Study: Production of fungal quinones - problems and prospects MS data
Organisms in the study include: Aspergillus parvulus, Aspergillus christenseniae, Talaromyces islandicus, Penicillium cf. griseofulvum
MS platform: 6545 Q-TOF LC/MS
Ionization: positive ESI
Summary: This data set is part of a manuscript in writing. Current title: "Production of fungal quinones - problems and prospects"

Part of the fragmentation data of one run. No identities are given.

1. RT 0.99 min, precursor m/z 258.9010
m_z = [191.0390,124.0280,122.9238,104.1108]
ab = [32,1,100,1]

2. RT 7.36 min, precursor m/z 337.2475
m_z = [197.1193,196.1119,182.0811,98.0591]
ab = [2,100,94,3]

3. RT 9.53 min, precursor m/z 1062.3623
m_z = [1062.3611,727.2159,727.0320,726.2135,154.0655]
ab = [94,11,1,100,1]

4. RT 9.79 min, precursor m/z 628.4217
m_z = [628.4201,103.0941,102.0904,101.0692,60.0440]
ab = [11,1,100,1,54]

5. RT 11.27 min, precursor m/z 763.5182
m_z = [763.5159,102.0904,101.0700,60.0440,59.0597]
ab = [32,11,100,11,3]

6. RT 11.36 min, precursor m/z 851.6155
m_z = [851.6149,102.0900,101.0701,60.0438,59.0594]
ab = [43,15,100,8,6]

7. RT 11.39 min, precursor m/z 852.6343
m_z = [102.0899,101.0689,60.0441,59.0596]
ab = [56,32,100,19]

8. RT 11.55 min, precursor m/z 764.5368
m_z = [102.0902,101.1131,101.0697,60.0438]
ab = [100,1,68,83]

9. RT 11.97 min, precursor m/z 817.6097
m_z = [817.6077,673.3405,364.3090,187.0888,186.2253]
ab = [100,2,5,3,16]

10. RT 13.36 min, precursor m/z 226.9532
m_z = [179.1065,99.9671,91.0137,90.9769]
ab = [1,15,2,100]

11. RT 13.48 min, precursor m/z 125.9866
m_z = [84.9587,84.9363,67.9340,57.9339,56.9338,40.9941,40.9687]
ab = [47,35,18,33,20,1,100]

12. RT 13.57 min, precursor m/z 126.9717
m_z = [96.9596,87.9369,85.9328,57.9339,55.9337,40.9696]
ab = [7,8,17,44,100,2]

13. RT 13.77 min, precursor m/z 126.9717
m_z = [126.9742,109.0274,97.1333,96.9600,85.9352,84.9586,59.9289,55.9339]
ab = [1,3,3,100,3,10,11,23]
